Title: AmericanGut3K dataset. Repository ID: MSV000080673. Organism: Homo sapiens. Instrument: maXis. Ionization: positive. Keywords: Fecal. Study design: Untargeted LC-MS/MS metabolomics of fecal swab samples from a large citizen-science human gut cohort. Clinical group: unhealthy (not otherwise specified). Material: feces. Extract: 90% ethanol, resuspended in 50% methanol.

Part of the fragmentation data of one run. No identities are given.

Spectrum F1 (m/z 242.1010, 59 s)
m/z (Th)|int
103.041|17
104.043|8
107.090|8
159.991|15
163.137|8
177.062|8
192.062|6
195.022|11
197.969|6
201.926|12
206.029|13
215.024|11
217.020|16
221.122|9
224.080|10
226.130|5
234.025|6
240.236|9
242.102|100

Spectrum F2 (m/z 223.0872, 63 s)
m/z (Th)|int
81.069|3
86.097|4
90.054|3
103.039|100
104.042|9
112.969|3
118.041|9
118.944|5
121.048|6
139.079|4
155.978|9
165.068|4
177.075|12
178.121|4
179.906|5
198.955|4
200.979|5
204.067|4
205.096|3

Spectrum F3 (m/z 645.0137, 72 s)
m/z (Th)|int
195.953|55
245.940|11
307.812|17
416.427|17
417.393|11
441.440|14
444.032|12
477.985|11
482.886|13
482.939|17
494.983|13
503.917|15
550.459|22
559.909|19
569.075|11
582.017|13
586.762|11
600.420|17
602.016|31
622.027|16
643.227|13
645.014|100

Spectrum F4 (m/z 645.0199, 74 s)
m/z (Th)|int
233.147|44
295.060|31
319.185|33
331.956|50
400.916|33
420.029|59
426.311|43
460.882|52
475.910|37
491.847|46
508.272|37
536.885|59
543.535|57
586.039|46
622.013|35
637.991|52
642.001|100
642.682|30

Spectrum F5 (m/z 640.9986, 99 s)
m/z (Th)|int
130.064|26
214.990|33
249.931|33
270.923|27
351.340|43
404.953|27
425.868|25
455.987|45
457.220|20
457.979|27
465.811|36
490.935|38
491.037|23
524.499|38
534.017|28
540.006|27
596.706|41
602.020|59
602.915|31
622.027|26
624.016|24
640.993|100

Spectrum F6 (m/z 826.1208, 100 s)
m/z (Th)|int
188.068|27
205.098|34
206.098|14
265.947|7
310.998|9
331.954|9
377.931|6
394.935|6
424.112|8
526.585|10
541.009|9
566.936|9
572.423|8
577.943|10
620.435|8
621.967|12
622.029|100
623.039|12
624.035|8
643.989|6
669.575|6
720.427|7

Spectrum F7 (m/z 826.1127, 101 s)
m/z (Th)|int
144.077|8
170.062|6
188.071|31
205.100|27
207.086|6
249.064|10
265.943|10
275.925|6
363.883|6
364.152|6
391.441|8
471.933|7
489.793|9
497.986|8
513.104|7
538.005|7
612.982|6
621.719|8
622.029|100
688.979|7
701.771|9
765.966|6

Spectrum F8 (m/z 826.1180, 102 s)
m/z (Th)|int
136.032|7
146.060|7
188.070|15
205.101|33
257.864|7
287.949|14
332.852|7
393.973|13
455.991|7
465.392|8
481.013|7
489.281|7
540.004|10
550.363|7
587.124|7
612.594|7
616.144|9
622.030|100
623.026|21
626.873|7
664.889|9
712.166|7

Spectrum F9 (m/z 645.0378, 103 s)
m/z (Th)|int
233.988|97
250.869|48
286.938|76
297.919|85
320.956|61
356.993|64
370.818|51
436.978|73
457.085|100
474.041|70
511.021|58
588.355|51
602.024|61
625.151|97
639.945|70
641.496|85
645.033|70

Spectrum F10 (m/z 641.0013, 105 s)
m/z (Th)|int
117.000|47
118.056|55
181.076|78
231.021|47
254.916|55
272.934|55
290.928|47
329.923|49
346.871|45
391.333|53
401.833|53
413.950|61
415.976|55
435.981|45
450.222|61
525.022|45
540.990|45
548.362|59
556.555|53
602.019|100
602.636|57
634.327|55

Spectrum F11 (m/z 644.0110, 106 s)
m/z (Th)|int
242.968|6
244.924|4
252.929|4
277.984|6
283.995|6
293.033|6
296.932|7
323.079|5
373.984|4
402.824|5
445.165|5
451.863|5
507.813|5
511.181|4
549.710|4
582.007|8
602.024|6
603.035|4
612.539|5
641.006|19
641.494|5
644.010|100

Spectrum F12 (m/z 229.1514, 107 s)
m/z (Th)|int
86.098|55
112.110|9
116.071|96
117.073|5
117.092|7
121.102|10
141.943|6
146.962|8
152.071|7
160.915|11
163.943|20
166.152|10
181.951|18
186.955|31
191.076|9
196.038|7
204.956|8
206.886|9
207.973|7
229.155|100

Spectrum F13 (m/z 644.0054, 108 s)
m/z (Th)|int
186.036|6
228.903|8
232.978|5
245.931|9
274.930|6
279.036|7
339.195|5
359.788|7
365.176|5
430.057|6
443.163|5
473.461|5
489.046|10
578.864|5
602.023|13
604.054|6
616.161|7
640.969|8
641.005|24
641.230|6
641.506|8
644.011|100

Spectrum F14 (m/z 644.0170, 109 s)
m/z (Th)|int
164.038|5
188.923|4
189.012|5
192.057|4
235.940|4
258.046|8
267.944|5
272.967|4
311.743|4
352.014|4
358.054|4
369.080|4
375.111|4
441.786|4
513.267|4
514.115|4
536.846|4
602.013|16
637.967|5
640.902|6
640.988|7
644.008|100

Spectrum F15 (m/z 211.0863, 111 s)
m/z (Th)|int
84.958|5
118.049|3
126.002|5
131.004|4
155.976|5
162.963|5
163.993|2
168.068|24
181.082|3
183.090|10
184.100|5
196.058|3
198.077|5
204.936|3
211.088|100

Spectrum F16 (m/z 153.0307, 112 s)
m/z (Th)|int
107.019|11
113.034|10
113.941|5
114.968|7
133.033|9
133.988|9
135.042|9
139.035|5
142.041|19
153.033|100

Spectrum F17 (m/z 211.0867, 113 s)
m/z (Th)|int
86.096|1
111.963|1
115.055|1
118.060|1
139.067|1
141.056|1
158.971|1
167.065|1
168.070|12
169.070|1
171.931|1
181.017|1
182.078|2
183.093|13
184.098|1
185.893|1
192.099|1
193.067|2
195.818|1
196.062|12
199.024|1
211.088|100

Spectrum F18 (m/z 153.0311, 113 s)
m/z (Th)|int
97.988|12
103.036|18
107.018|16
107.053|13
111.021|11
114.970|29
132.981|30
133.033|29
141.951|12
153.032|100

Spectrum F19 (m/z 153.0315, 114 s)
m/z (Th)|int
91.023|22
114.970|22
119.033|9
124.039|9
125.039|10
127.014|9
132.980|6
133.034|100
135.055|10
142.038|16
148.042|8
150.999|7
153.033|83

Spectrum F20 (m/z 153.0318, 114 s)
m/z (Th)|int
98.008|17
102.012|11
107.016|16
111.020|13
114.975|15
119.037|9
120.025|14
124.026|40
127.013|20
133.032|93
134.031|18
135.181|6
139.032|11
142.014|16
142.037|19
153.033|100

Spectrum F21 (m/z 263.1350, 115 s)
m/z (Th)|int
84.047|4
149.045|3
175.090|5
176.059|5
227.888|3
232.034|5
233.102|4
259.081|5
261.130|100
263.137|33

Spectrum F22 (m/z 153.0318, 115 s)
m/z (Th)|int
86.974|6
98.013|12
100.990|13
108.016|8
111.019|17
114.969|6
120.026|9
123.046|9
124.026|17
129.031|6
133.033|62
134.033|9
139.036|10
142.037|11
143.071|8
145.018|8
146.030|6
153.031|100

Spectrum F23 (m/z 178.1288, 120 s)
m/z (Th)|int
91.057|32
117.066|23
119.049|100
149.013|17
154.940|20
158.968|16
167.061|30

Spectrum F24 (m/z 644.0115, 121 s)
m/z (Th)|int
265.036|4
267.986|5
296.133|5
333.166|5
338.860|5
437.077|7
457.025|5
484.724|5
520.946|5
533.876|6
545.198|4
546.284|4
546.479|4
582.033|6
602.030|14
602.780|4
603.023|5
640.896|7
640.999|28
641.506|13
642.010|10
644.012|100

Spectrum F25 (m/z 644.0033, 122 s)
m/z (Th)|int
204.976|25
247.973|31
272.893|34
297.045|24
350.969|22
353.959|26
385.256|23
389.237|22
390.951|27
393.976|25
394.100|33
410.916|35
480.950|27
488.046|22
504.108|30
582.067|35
600.647|36
602.021|100
603.038|45
641.005|69
641.501|23
642.013|29

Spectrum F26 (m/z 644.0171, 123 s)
m/z (Th)|int
187.947|9
207.022|8
229.917|6
267.060|5
330.101|11
337.969|7
352.232|6
387.070|8
391.980|6
414.846|6
429.043|7
453.162|6
489.148|6
490.549|6
495.845|6
533.031|15
584.038|6
602.026|21
637.984|10
641.005|14
641.157|5
644.011|100

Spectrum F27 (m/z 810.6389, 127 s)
m/z (Th)|int
97.034|10
126.056|14
128.070|61
138.053|29
146.077|22
158.043|11
168.066|26
170.081|100
171.085|16
186.078|10
188.093|82
204.085|14
218.068|30
325.102|11
405.145|27
421.147|39
423.153|11
424.166|25
555.953|11
563.137|13
608.231|55
609.235|23

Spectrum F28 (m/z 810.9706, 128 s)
m/z (Th)|int
128.069|17
138.053|19
139.068|9
168.065|22
170.081|69
188.091|100
189.094|13
200.056|11
218.066|22
270.127|11
405.117|8
405.146|12
421.152|8
423.160|15
434.798|8
520.938|8
569.600|9
570.490|8
608.234|33
609.220|15
610.237|11
777.103|11

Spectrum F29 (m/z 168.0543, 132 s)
m/z (Th)|int
84.959|3
104.032|4
111.968|3
117.040|8
119.003|2
125.986|5
126.045|11
132.979|3
133.031|7
135.043|4
139.053|14
142.968|3
143.997|2
145.001|2
146.066|3
147.040|11
148.028|3
151.026|3
151.093|3
159.039|4
168.053|100

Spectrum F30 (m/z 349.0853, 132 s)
m/z (Th)|int
100.990|4
115.012|2
159.032|6
160.039|2
160.961|2
177.044|8
179.006|2
195.055|6
203.060|3
205.043|4
221.071|11
233.067|3
245.127|2
247.097|2
251.084|4
263.062|2
265.088|2
279.118|3
291.074|9
292.061|2
293.060|3
349.084|100

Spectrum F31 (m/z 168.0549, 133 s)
m/z (Th)|int
82.017|3
84.963|5
102.974|2
105.976|2
111.047|2
112.967|2
126.044|15
139.052|18
139.075|2
142.035|2
145.001|2
145.018|3
146.041|2
148.059|9
149.982|2
155.047|2
168.055|100

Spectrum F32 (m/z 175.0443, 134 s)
m/z (Th)|int
98.012|2
104.031|1
126.046|6
133.034|9
146.042|34
147.044|1
155.046|19
157.106|1
175.044|100

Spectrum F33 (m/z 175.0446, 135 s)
m/z (Th)|int
95.007|1
95.092|1
103.040|1
113.036|1
114.972|3
124.028|1
126.046|3
132.042|2
133.034|7
142.038|1
145.014|1
145.066|1
146.042|24
147.043|1
147.170|1
155.045|25
156.048|2
162.037|1
163.028|2
169.001|2
169.063|1
175.044|100

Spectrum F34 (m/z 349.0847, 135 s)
m/z (Th)|int
100.993|4
112.127|2
121.050|2
133.017|3
145.021|1
159.015|2
159.031|2
177.043|8
189.039|4
196.057|2
202.068|2
203.060|4
205.018|1
221.071|15
247.089|2
265.095|2
283.115|2
291.074|12
334.864|2
347.155|2
347.186|2
349.084|100

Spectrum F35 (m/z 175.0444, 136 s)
m/z (Th)|int
98.012|1
107.018|1
108.032|1
115.008|1
117.041|1
118.004|1
120.024|1
125.953|1
126.045|6
129.032|1
132.044|1
133.030|4
133.929|1
134.024|1
143.044|1
145.081|1
146.041|15
150.992|1
155.048|16
155.115|1
157.990|1
175.044|100

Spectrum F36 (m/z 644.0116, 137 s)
m/z (Th)|int
81.071|11
180.130|7
189.093|9
193.127|8
203.125|7
209.124|8
250.071|7
376.400|12
387.894|9
435.974|7
440.499|9
484.486|8
496.239|12
512.130|10
534.358|15
549.917|9
596.257|10
602.020|17
618.723|8
639.970|8
641.017|15
644.007|100

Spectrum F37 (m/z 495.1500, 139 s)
m/z (Th)|int
103.039|5
167.120|5
210.067|5
213.040|5
225.960|4
230.144|6
254.116|4
261.111|4
294.128|5
309.125|4
331.170|4
375.202|16
417.024|4
419.450|5
442.653|5
456.297|5
474.975|4
492.597|5
493.115|5
493.193|6
493.235|6
495.144|100

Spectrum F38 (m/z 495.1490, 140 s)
m/z (Th)|int
120.049|9
161.027|5
180.169|8
214.952|4
277.072|9
278.976|4
288.066|5
326.948|5
343.145|5
365.097|5
371.174|6
375.189|11
375.246|4
377.049|6
379.241|6
391.202|4
425.055|7
431.195|5
437.210|5
471.679|5
493.234|22
495.154|100

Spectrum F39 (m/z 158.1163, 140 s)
m/z (Th)|int
95.972|6
97.987|8
106.992|15
111.085|7
116.979|15
123.021|11
125.000|30
142.985|10
158.118|100

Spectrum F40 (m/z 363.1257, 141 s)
m/z (Th)|int
116.073|15
120.029|22
123.045|22
153.072|25
161.100|26
171.139|26
207.056|17
212.089|19
219.069|19
233.016|19
236.841|17
251.082|16
262.105|23
266.923|16
275.116|49
301.143|19
309.806|19
314.864|22
321.120|40
341.064|22
361.151|19
363.128|100

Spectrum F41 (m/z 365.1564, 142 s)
m/z (Th)|int
137.072|1
150.981|1
164.089|1
182.065|1
200.064|1
201.006|1
207.060|1
217.121|1
220.874|1
229.051|1
233.033|1
239.869|1
245.097|1
255.139|1
259.073|1
277.127|1
305.152|1
311.008|1
331.165|1
363.125|3
363.165|11
365.158|100

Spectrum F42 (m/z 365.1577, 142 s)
m/z (Th)|int
305.157|11
363.163|100
365.158|24

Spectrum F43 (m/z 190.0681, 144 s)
m/z (Th)|int
89.064|2
103.038|3
104.032|5
113.037|2
118.024|2
126.044|9
130.049|2
131.928|2
137.037|2
139.033|4
139.053|21
144.043|2
145.019|2
147.044|2
148.045|2
152.064|4
160.067|2
161.065|42
168.053|4
177.041|3
179.003|2
190.068|100

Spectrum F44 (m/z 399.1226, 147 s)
m/z (Th)|int
116.071|6
129.058|6
136.077|6
147.070|7
167.016|7
174.999|8
191.093|9
215.133|6
219.141|6
262.901|7
264.877|8
265.941|6
269.062|7
321.066|7
341.086|9
341.118|49
341.892|7
342.122|15
360.133|6
377.008|16
379.122|6
399.120|100

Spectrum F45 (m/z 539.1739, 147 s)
m/z (Th)|int
133.086|3
147.103|5
176.059|5
178.119|3
189.096|3
234.152|4
240.103|5
254.121|4
299.020|3
419.226|24
425.239|3
439.250|4
459.228|4
472.754|5
518.619|4
520.232|3
521.224|4
524.371|3
536.194|4
536.243|3
537.249|5
539.175|100

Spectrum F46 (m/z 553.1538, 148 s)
m/z (Th)|int
127.042|9
133.084|11
152.131|14
176.888|11
201.866|13
202.051|10
223.137|10
274.065|10
293.073|16
341.118|18
347.068|12
365.093|11
444.204|10
447.277|10
448.123|13
454.202|13
473.203|100
474.198|19
476.072|10
477.133|9
509.255|9
553.156|19

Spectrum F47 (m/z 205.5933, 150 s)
m/z (Th)|int
100.989|4
104.031|4
117.031|3
119.004|7
126.043|7
139.051|36
143.002|4
145.018|9
148.060|6
161.065|73
163.027|11
174.077|6
181.039|7
183.079|100
184.083|7
189.044|14

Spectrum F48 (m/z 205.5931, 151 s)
m/z (Th)|int
104.030|5
115.008|5
117.042|8
124.983|5
126.046|4
131.059|4
138.042|5
139.051|37
145.017|27
146.932|5
148.059|17
151.062|5
160.065|5
161.065|85
163.027|17
171.035|5
181.035|13
183.079|100
184.080|17
187.030|4
189.047|16
196.014|6

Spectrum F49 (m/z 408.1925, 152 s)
m/z (Th)|int
349.184|55
350.187|9
408.192|100

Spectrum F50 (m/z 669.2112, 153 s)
m/z (Th)|int
103.039|18
147.066|6
156.011|53
157.016|4
191.092|6
235.119|6
271.032|100
272.034|12
273.030|9
353.182|14
399.186|61
400.188|9

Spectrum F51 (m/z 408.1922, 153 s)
m/z (Th)|int
349.183|54
350.188|11
408.193|100

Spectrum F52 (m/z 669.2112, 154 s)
m/z (Th)|int
103.039|15
147.065|5
156.011|54
157.014|3
191.091|5
235.118|5
271.032|100
272.035|12
273.028|7
279.143|3
353.181|14
399.187|58
400.192|11

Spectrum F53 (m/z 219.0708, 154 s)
m/z (Th)|int
113.038|1
115.007|1
117.038|2
126.043|1
133.019|2
133.041|1
137.037|1
139.051|11
145.018|2
146.042|13
148.058|1
152.060|2
155.048|3
159.049|7
161.067|13
163.026|2
168.055|24
177.039|1
181.061|8
190.068|29
196.070|1
219.071|100

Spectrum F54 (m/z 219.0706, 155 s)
m/z (Th)|int
82.018|1
115.005|1
117.040|2
120.027|2
126.044|8
139.052|9
145.019|2
146.041|13
148.057|4
155.048|5
159.049|4
161.066|10
163.028|1
168.056|19
177.046|5
181.065|10
189.040|1
190.068|22
195.054|2
202.813|2
203.059|2
219.071|100

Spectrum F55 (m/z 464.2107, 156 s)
m/z (Th)|int
85.063|2
165.162|2
170.064|2
181.127|2
203.060|2
215.112|2
231.117|2
312.050|2
321.118|2
326.140|2
336.960|2
353.226|2
396.110|2
406.208|11
423.968|2
427.224|4
437.205|3
439.254|2
442.029|2
447.199|2
449.189|2
464.211|100

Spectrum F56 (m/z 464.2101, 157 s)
m/z (Th)|int
109.096|3
125.021|3
136.080|3
156.980|3
183.082|2
193.069|3
208.063|2
212.913|2
228.105|2
248.034|4
278.984|2
293.046|2
307.137|2
325.239|3
337.066|4
347.159|4
406.205|19
416.259|6
436.139|2
461.306|4
462.106|2
464.209|100

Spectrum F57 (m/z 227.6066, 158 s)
m/z (Th)|int
89.060|4
139.051|5
142.998|3
145.020|23
161.014|3
161.066|43
163.028|29
171.038|3
180.059|3
183.079|53
187.029|3
189.044|14
196.088|3
205.092|100
206.091|6
207.054|34
211.787|3

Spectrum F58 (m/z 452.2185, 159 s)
m/z (Th)|int
393.210|61
394.213|10
452.219|100

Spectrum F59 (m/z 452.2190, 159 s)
m/z (Th)|int
393.210|48
394.213|9
452.219|100

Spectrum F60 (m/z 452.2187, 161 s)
m/z (Th)|int
393.210|56
394.213|8
452.218|100

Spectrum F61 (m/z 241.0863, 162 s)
m/z (Th)|int
117.039|4
126.044|3
130.046|2
133.019|2
139.052|7
145.019|2
146.041|14
148.057|2
155.046|7
159.049|13
161.066|18
168.054|22
177.044|2
181.064|7
183.078|10
190.067|13
203.075|9
207.055|2
212.081|24
218.081|5
221.073|2
241.084|100

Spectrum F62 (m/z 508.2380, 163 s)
m/z (Th)|int
94.051|2
99.047|1
144.060|1
146.082|2
164.076|1
182.084|2
187.010|1
249.047|1
257.036|3
263.060|1
267.726|1
268.027|1
271.084|2
328.093|1
330.159|2
430.153|2
450.230|10
451.238|5
491.216|2
505.341|3
506.302|1
508.236|100

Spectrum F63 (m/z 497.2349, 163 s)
m/z (Th)|int
130.973|1
160.987|1
174.998|1
213.089|1
219.030|2
246.040|1
274.996|1
284.109|1
290.087|1
306.054|1
307.688|1
322.019|1
381.121|1
394.089|1
439.129|1
443.194|1
453.897|1
491.970|1
494.261|1
495.219|2
495.257|1
497.236|100
